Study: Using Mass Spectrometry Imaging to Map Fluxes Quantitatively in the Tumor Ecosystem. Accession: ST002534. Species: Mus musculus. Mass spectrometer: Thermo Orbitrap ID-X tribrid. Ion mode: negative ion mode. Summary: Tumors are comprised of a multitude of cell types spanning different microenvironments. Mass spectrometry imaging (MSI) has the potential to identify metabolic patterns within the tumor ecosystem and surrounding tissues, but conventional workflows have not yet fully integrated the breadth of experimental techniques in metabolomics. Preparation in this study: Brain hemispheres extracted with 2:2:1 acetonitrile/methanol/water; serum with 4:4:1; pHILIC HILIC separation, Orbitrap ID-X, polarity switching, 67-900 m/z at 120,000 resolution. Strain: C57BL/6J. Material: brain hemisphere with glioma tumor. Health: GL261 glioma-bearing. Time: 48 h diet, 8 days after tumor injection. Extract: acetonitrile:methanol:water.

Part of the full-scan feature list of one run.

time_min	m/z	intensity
7.17	78.976	2.6e3
7.17	294.928	2.5e3
7.17	78.953	2.2e3
7.17	78.966	2.0e3
7.17	194.900	2.0e3
7.17	78.942	2.0e3
7.17	178.940	1.8e3
7.17	78.941	1.8e3
7.20	173.495	8.4e3
7.20	629.900	6.7e3
7.20	432.040	5.6e3
7.20	672.942	4.5e3
7.20	118.951	4.4e3
7.20	672.932	3.4e3
7.20	281.032	2.9e3
7.20	621.980	2.7e3
7.23	431.041	3.4e4
7.23	137.026	1.4e4
7.23	524.002	1.1e4
7.23	430.038	9.8e3
7.23	429.034	9.6e3
7.23	346.057	6.4e3
7.23	434.051	5.5e3
7.23	292.916	5.4e3
7.23	529.019	5.2e3
7.23	130.999	3.9e3
7.23	529.012	3.7e3
7.23	78.964	2.9e3
7.23	78.963	2.8e3
7.23	351.074	2.2e3
7.23	332.006	2.0e3
7.26	140.010	3.1e4
7.26	174.957	1.3e4
7.26	118.013	9.9e3
7.26	163.025	7.8e3
7.26	322.045	7.1e3
7.26	427.023	7.1e3
7.26	140.009	5.5e3
7.26	161.044	5.1e3
7.26	412.884	4.6e3
7.26	457.891	1.8e3
7.29	133.012	1.8e4
7.29	334.881	1.3e4
7.29	115.003	4.7e3
7.29	123.902	2.9e3
7.29	653.846	2.5e3
7.32	179.053	1.6e4
7.32	336.071	9.9e3
7.32	333.060	6.6e3
7.32	282.045	6.2e3
7.32	179.052	4.6e3
7.32	73.020	3.0e3
7.32	272.934	2.9e3
7.32	326.990	2.1e3
7.32	182.065	1.8e3
7.35	236.903	3.1e4
7.35	139.032	1.1e4
7.35	91.031	9.6e3
7.35	138.028	9.5e3
7.35	125.024	7.0e3
7.35	96.960	6.6e3
7.35	336.068	6.5e3
7.35	229.012	5.3e3
7.35	281.043	5.2e3
7.35	314.907	4.6e3
7.35	198.918	4.2e3
7.35	235.004	3.2e3
7.35	223.046	2.9e3
7.35	357.949	2.7e3
7.35	296.870	2.5e3
7.35	75.000	2.4e3
7.35	183.069	2.0e3
7.35	280.037	1.9e3
7.35	234.001	1.9e3
7.35	455.926	1.8e3
7.38	161.045	3.8e4
7.38	185.076	3.2e4
7.38	325.077	3.0e4
7.38	174.957	2.8e4
7.38	156.946	2.6e4
7.38	324.074	1.9e4
7.38	116.007	1.8e4
7.38	194.943	1.7e4
7.38	116.928	1.6e4
7.38	115.004	1.3e4
7.38	87.009	1.3e4
7.38	74.024	1.3e4
7.38	323.071	1.2e4
7.38	225.062	1.2e4
7.38	126.905	1.0e4
7.38	239.077	9.2e3
7.38	216.928	8.8e3
7.38	75.009	8.4e3
7.38	367.105	8.2e3
7.38	283.054	8.2e3
7.38	363.020	7.4e3
7.38	201.038	6.9e3
7.38	322.067	6.9e3
7.38	156.936	6.8e3
7.38	300.980	6.1e3
7.38	197.895	5.9e3
7.38	324.081	5.4e3
7.38	285.019	5.2e3
7.38	85.029	4.8e3
7.38	323.078	4.8e3
7.38	181.060	4.7e3
7.38	321.064	4.2e3
7.38	184.073	4.2e3
7.38	366.110	3.8e3
7.38	71.014	3.7e3
7.38	72.017	3.6e3
7.38	560.135	3.6e3
7.38	141.019	3.4e3
7.38	297.956	3.3e3
7.38	194.900	3.0e3
7.38	77.970	3.0e3
7.38	322.074	3.0e3
7.38	398.956	2.9e3
7.38	176.944	2.9e3
7.38	97.030	2.8e3
7.38	167.066	2.7e3
7.38	357.946	2.3e3
7.38	149.056	2.3e3
7.41	163.025	2.7e4
7.41	180.060	2.2e4
7.41	259.023	2.0e4
7.41	262.033	2.0e4
7.41	234.914	1.9e4
7.41	359.120	1.4e4
7.41	299.015	1.2e4
7.41	264.039	8.4e3
7.41	122.907	8.0e3
7.41	278.981	8.0e3
7.41	92.022	5.6e3
7.41	99.009	4.6e3
7.41	124.007	4.4e3
7.41	320.075	4.3e3
7.41	395.064	3.3e3
7.41	267.059	3.2e3
7.41	259.971	3.2e3
7.41	360.010	2.9e3
7.41	136.043	2.7e3
7.41	217.989	2.6e3
7.41	274.873	2.5e3
7.41	130.087	2.5e3
7.41	135.040	2.4e3
7.41	148.040	2.3e3
7.41	318.979	2.3e3
7.41	151.062	2.3e3
7.41	331.096	2.3e3
7.41	235.913	2.1e3
7.41	113.024	1.9e3
7.44	135.030	3.7e4
7.44	207.015	2.7e4
7.44	94.980	2.6e4
7.44	194.906	1.8e4
7.44	560.142	7.3e3
7.44	361.006	4.6e3
7.44	154.947	3.7e3
7.44	241.001	3.4e3
7.44	355.010	3.2e3
7.44	314.906	3.2e3
7.44	105.936	3.1e3
7.44	172.958	3.0e3
7.44	396.993	2.3e3
7.44	139.043	2.2e3
7.44	80.965	2.2e3
7.44	239.998	2.1e3
7.44	91.050	1.8e3
7.47	166.054	1.1e4
7.47	89.024	1.0e4
7.47	149.009	9.3e3
7.47	134.047	8.3e3
7.47	75.962	5.0e3
7.47	100.986	4.6e3
7.47	154.062	4.6e3
7.47	178.051	3.2e3
7.47	450.071	3.0e3
7.47	135.028	2.9e3
7.47	336.888	2.3e3
7.47	152.986	1.8e3
7.47	448.064	1.8e3
7.50	253.057	1.0e4
7.50	189.052	7.7e3
7.50	88.040	7.6e3
7.50	452.077	5.4e3
7.50	191.020	5.2e3
7.50	453.081	5.1e3
7.50	451.074	4.5e3
7.50	454.084	3.8e3
7.50	208.046	3.0e3
7.50	209.049	3.0e3
7.50	193.065	3.0e3
7.50	176.047	2.9e3
7.50	150.059	1.8e3
7.53	252.924	1.2e4
7.53	193.035	1.1e4
7.53	242.052	9.1e3
7.53	96.977	8.2e3
7.53	314.880	6.1e3
